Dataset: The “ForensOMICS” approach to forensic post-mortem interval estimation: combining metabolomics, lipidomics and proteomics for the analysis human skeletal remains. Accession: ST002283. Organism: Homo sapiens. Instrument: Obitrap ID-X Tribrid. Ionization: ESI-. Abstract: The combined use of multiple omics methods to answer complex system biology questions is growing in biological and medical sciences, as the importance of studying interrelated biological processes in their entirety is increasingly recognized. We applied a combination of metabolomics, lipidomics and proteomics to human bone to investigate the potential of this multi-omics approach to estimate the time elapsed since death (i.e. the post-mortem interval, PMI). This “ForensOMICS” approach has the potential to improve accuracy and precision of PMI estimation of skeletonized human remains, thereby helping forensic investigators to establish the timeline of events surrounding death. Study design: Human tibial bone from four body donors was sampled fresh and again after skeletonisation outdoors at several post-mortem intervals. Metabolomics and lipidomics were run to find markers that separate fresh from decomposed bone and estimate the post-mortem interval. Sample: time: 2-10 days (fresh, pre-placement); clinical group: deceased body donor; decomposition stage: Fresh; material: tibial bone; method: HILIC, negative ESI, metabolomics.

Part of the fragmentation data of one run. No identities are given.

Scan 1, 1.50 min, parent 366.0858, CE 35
(84.9149, 73) (95.8675, 64) (106.8958, 76) (122.0765, 65) (140.0354, 69) (147.0185, 65) (222.0806, 75) (322.0972, 90)
(366.0877, 100)

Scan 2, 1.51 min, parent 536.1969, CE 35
(82.8683, 30) (135.1528, 30) (160.8778, 27) (225.9991, 35) (293.1906, 33) (337.8463, 27) (358.0945, 100) (376.3409, 28)
(409.6978, 29) (481.8943, 28)

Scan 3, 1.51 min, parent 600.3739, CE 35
(99.0873, 98) (137.8556, 84) (145.9324, 85) (171.8413, 82) (181.1727, 86) (348.8646, 87) (365.0716, 93) (522.5323, 88)
(554.3672, 100) (574.9058, 95)

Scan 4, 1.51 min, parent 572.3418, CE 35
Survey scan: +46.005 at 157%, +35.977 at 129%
(76.0211, 41) (111.1104, 43) (157.8703, 49) (321.0734, 42) (376.1091, 39) (526.3375, 100) (558.3546, 46)

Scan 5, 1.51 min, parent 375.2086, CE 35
(87.0118, 69) (102.9559, 82) (103.8929, 77) (147.1672, 74) (179.8020, 86) (197.9639, 100) (261.9294, 74) (321.7415, 77)

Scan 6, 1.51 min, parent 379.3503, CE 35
(81.0097, 53) (87.0986, 50) (145.1875, 47) (174.9549, 100) (217.9822, 54) (221.1595, 59)

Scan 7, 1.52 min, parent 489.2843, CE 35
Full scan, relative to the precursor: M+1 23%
(68.9952, 25) (112.9849, 100)

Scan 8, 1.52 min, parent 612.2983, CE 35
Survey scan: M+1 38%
(106.8597, 9) (106.8635, 11) (109.8430, 8) (112.9849, 100) (265.2568, 8)

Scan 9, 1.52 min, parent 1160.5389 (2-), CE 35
(173.4069, 100) (187.7018, 5) (270.1635, 5) (270.4537, 6) (311.5208, 5) (340.9987, 6) (365.9290, 6) (419.5329, 5)
(672.6516, 6) (1064.5552, 6)

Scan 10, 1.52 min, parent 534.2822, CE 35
(73.0981, 85) (80.0278, 77) (112.9851, 92) (137.8769, 93) (163.0504, 82) (164.9403, 100) (201.1841, 95) (303.7264, 97)

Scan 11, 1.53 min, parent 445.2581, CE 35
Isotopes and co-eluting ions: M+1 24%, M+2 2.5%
(68.9952, 39) (112.9849, 100)

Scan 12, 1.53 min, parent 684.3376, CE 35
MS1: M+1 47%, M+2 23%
(83.9321, 8) (107.0543, 8) (112.9847, 100) (154.0968, 8) (336.8114, 8) (463.5215, 8) (466.9119, 8) (580.3179, 8)

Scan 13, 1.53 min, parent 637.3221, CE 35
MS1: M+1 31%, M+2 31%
(97.0370, 13) (112.9849, 100) (238.7264, 16) (389.1801, 13) (463.6848, 15) (492.8822, 14)

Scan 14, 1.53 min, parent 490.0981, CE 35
(68.9952, 36) (96.8847, 7) (112.9849, 100) (192.2142, 6) (217.8267, 6) (255.1371, 7) (346.0913, 7) (444.5173, 6)
(472.1656, 6)

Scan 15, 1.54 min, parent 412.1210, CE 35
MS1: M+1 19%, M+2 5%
(68.9952, 43) (112.9849, 100)

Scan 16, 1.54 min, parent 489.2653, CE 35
(68.9952, 27) (112.9849, 100)

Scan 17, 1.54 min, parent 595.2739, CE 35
(76.9799, 18) (77.8738, 20) (112.9850, 100) (247.9574, 26) (274.7544, 21) (324.9631, 19) (356.2307, 23) (381.7920, 21)
(467.8722, 19)

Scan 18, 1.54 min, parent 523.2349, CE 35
(84.0460, 40) (112.9850, 100) (239.1564, 53) (270.0496, 41) (274.7623, 43) (326.2819, 40) (355.8632, 42)

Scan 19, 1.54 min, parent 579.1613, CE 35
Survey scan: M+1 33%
(95.8667, 24) (112.9849, 100) (120.1308, 21) (157.0085, 22) (181.1840, 22) (191.0552, 24) (249.8810, 23) (279.7493, 24)

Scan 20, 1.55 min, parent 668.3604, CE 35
(106.9313, 35) (112.9849, 100) (114.9250, 31) (266.9884, 32) (414.6668, 34) (420.5037, 31) (437.4192, 29) (590.5541, 32)

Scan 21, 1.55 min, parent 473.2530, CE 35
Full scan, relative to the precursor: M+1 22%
(68.9952, 33) (106.8804, 5) (112.9849, 100) (240.0155, 3) (353.7611, 3)

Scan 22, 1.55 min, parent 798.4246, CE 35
(112.9848, 100) (249.8901, 42) (336.2224, 45) (347.9698, 53) (410.8622, 45) (437.7866, 51) (545.4542, 45) (636.6222, 52)
(742.7398, 56) (744.3852, 60)

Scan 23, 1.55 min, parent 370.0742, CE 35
(68.9952, 55) (110.3389, 4) (112.9849, 100) (147.2806, 3) (147.2909, 4) (147.2990, 5) (147.3089, 13) (147.3186, 7)
(147.3276, 4) (173.4074, 22)

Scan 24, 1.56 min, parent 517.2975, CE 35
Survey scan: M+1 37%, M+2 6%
(112.9849, 100) (113.9883, 14) (165.9421, 6) (172.0466, 7) (189.1136, 8) (233.1583, 9) (246.0008, 6)

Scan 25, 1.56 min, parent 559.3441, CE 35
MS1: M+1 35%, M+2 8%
(74.1240, 7) (82.4733, 6) (111.3544, 7) (112.9849, 100) (173.4015, 29) (173.4111, 17) (175.4798, 7) (288.3824, 6)
(401.3938, 7) (411.3630, 8)

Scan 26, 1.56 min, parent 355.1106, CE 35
(68.9952, 44) (81.9470, 4) (112.9849, 100) (144.9145, 3) (241.1179, 7)

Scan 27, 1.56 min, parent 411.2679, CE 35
(68.9952, 51) (112.9850, 100) (151.9202, 20) (255.8513, 15)

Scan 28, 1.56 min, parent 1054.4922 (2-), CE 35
(165.5726, 19) (173.4084, 100) (213.9767, 19) (258.4367, 18) (411.1017, 20) (707.5360, 19) (832.1772, 19) (980.9317, 18)
(1008.4786, 31) (1918.4604, 23)

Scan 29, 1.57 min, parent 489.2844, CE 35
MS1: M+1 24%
(68.9952, 31) (112.9849, 100)

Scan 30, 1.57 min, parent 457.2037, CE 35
(68.9952, 38) (112.9848, 100) (176.2031, 9) (231.9016, 9) (348.2693, 9) (457.2082, 9)

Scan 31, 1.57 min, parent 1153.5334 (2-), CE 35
(173.4054, 100) (192.6701, 14) (263.7197, 15) (525.5657, 14) (723.0533, 17) (767.5603, 15) (1153.5465, 20) (1647.5840, 15)
(1795.7216, 16) (1918.1509, 19)

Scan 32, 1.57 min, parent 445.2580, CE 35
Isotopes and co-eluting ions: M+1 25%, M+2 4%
(68.9952, 37) (112.9849, 100)

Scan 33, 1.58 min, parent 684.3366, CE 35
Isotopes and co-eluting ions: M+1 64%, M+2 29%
(91.8615, 7) (91.9016, 7) (106.8630, 11) (112.9848, 100) (238.1022, 8) (257.2307, 9) (303.6701, 8) (306.1948, 8)

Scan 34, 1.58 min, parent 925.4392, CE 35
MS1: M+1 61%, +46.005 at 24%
(177.7900, 10) (361.1563, 12) (395.4413, 10) (433.2233, 10) (445.1924, 10) (578.8880, 11) (643.6630, 11) (742.0677, 11)
(799.0610, 11) (925.4401, 100)

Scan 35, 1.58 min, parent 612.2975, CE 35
(85.9803, 9) (91.9936, 10) (94.0576, 7) (112.9849, 100) (155.0133, 9) (179.8812, 8) (326.7923, 8)

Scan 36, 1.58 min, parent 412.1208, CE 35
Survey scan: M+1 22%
(68.9952, 49) (112.9849, 100)

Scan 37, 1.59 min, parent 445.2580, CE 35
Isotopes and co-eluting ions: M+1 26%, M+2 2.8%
(68.9952, 42) (112.9848, 100) (113.9883, 8) (114.9891, 4)

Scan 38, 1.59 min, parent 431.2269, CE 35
(68.9952, 46) (98.1106, 22) (112.9848, 100) (125.0964, 28) (187.0962, 48) (209.0057, 24) (282.7331, 27) (353.8678, 23)
(385.2758, 34) (431.2278, 40)

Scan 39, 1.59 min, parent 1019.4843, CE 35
(122.9417, 60) (170.1248, 59) (234.9974, 72) (264.0711, 75) (294.2792, 67) (522.3763, 100) (526.7304, 77)

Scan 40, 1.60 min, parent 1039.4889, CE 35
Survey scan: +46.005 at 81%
(212.9108, 68) (287.0927, 55) (319.1857, 68) (321.0682, 63) (534.6717, 77) (546.5959, 68) (602.0374, 63) (961.6163, 85)
(969.9951, 100) (1039.4775, 99)

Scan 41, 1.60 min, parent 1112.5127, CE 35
(107.0469, 58) (170.7938, 59) (435.0796, 59) (451.4468, 62) (482.2477, 68) (619.6870, 75) (690.9489, 71) (952.3756, 68)
(962.9649, 83) (1066.5072, 100)

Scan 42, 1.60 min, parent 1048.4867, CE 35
(184.0589, 69) (187.1016, 67) (212.0475, 73) (326.9788, 78) (359.7404, 81) (406.1175, 74) (415.2912, 71) (434.9341, 74)
(506.4968, 94) (1002.4910, 100)

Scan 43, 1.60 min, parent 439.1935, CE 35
(68.9952, 41) (96.9594, 18) (112.9849, 100) (140.1611, 12)

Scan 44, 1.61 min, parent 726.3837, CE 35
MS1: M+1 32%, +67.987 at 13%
(108.9378, 9) (112.9857, 100) (252.2460, 10) (271.2093, 11) (320.6623, 10) (327.7418, 10) (344.2769, 11) (435.4501, 11)
(681.3843, 10)

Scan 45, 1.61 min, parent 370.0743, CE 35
(61.9636, 4) (68.9952, 61) (94.0146, 3) (112.9849, 100) (137.1228, 4) (184.8953, 4) (306.0371, 5)

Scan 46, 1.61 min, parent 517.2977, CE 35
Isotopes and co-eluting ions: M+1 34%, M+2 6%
(88.8805, 7) (112.9849, 100) (113.9883, 6) (141.0911, 6) (185.0804, 6) (259.1037, 7) (375.4500, 7) (445.2787, 8)
(482.2375, 14) (488.4414, 6)

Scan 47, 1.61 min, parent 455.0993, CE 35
(68.9952, 27) (81.8930, 3) (86.9216, 3) (112.9849, 100) (149.8153, 3) (391.2323, 8) (409.2422, 4)

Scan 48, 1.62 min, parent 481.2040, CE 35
(68.9952, 38) (69.1023, 19) (86.9767, 18) (112.9849, 100) (155.1492, 21) (258.2047, 21) (262.0210, 20) (338.7260, 28)

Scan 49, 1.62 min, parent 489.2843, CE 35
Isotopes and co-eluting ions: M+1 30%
(68.9952, 31) (112.9849, 100) (157.0860, 8) (453.2072, 6) (453.2430, 5)

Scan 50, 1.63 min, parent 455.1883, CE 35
(68.9952, 26) (112.9849, 100) (182.8809, 3) (391.2327, 6) (409.2432, 6)

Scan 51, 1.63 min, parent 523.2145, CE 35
(88.9204, 13) (92.0842, 16) (96.9592, 13) (112.9848, 100) (189.1122, 19) (222.1858, 13) (268.9968, 15) (305.0508, 14)
(453.1720, 14) (487.2261, 18)

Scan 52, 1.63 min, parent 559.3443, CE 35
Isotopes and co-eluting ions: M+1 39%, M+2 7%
(98.0241, 4) (112.9849, 100) (206.0887, 5) (331.3493, 4) (364.4463, 4) (371.7278, 5) (393.0082, 4) (522.2668, 8)
(524.2441, 12) (524.2822, 25)

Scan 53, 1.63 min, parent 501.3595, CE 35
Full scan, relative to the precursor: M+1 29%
(112.9849, 27) (125.0965, 52) (169.0861, 100) (388.8835, 5) (411.1985, 6) (448.8410, 5) (455.2247, 16) (455.2601, 5)
(465.2096, 8) (465.2431, 9)

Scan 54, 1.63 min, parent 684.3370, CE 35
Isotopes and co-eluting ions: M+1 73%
(89.1066, 6) (89.9869, 6) (109.9999, 8) (112.9848, 100) (342.4128, 7) (638.3253, 11)

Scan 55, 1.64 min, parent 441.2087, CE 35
(68.9952, 29) (75.9694, 3) (112.9849, 100) (261.2362, 3) (355.7509, 3) (360.9011, 3) (395.2043, 4) (441.2063, 4)

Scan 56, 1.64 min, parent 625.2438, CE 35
(92.0470, 10) (112.9849, 100) (173.1746, 13) (282.3242, 13) (293.1749, 19) (475.1007, 11) (501.0870, 14) (579.2891, 51)
(598.6500, 12)

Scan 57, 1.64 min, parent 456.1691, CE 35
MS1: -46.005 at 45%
(68.9952, 30) (73.0401, 5) (112.9849, 100) (113.9881, 5) (153.0661, 8) (302.8557, 5) (338.1500, 6) (392.2340, 5)
(410.1689, 6) (410.2033, 26)

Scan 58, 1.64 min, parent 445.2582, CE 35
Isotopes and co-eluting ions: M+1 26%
(68.9952, 37) (112.9849, 100) (380.9750, 7)

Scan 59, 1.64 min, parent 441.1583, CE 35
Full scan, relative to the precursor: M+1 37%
(68.9952, 30) (112.9849, 100) (316.9827, 3)

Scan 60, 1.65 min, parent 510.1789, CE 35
(76.0400, 6) (82.9697, 6) (84.8711, 6) (112.9469, 6) (112.9849, 100) (153.0660, 6) (294.1436, 6) (341.7428, 7)
(463.7843, 7) (464.2235, 18)
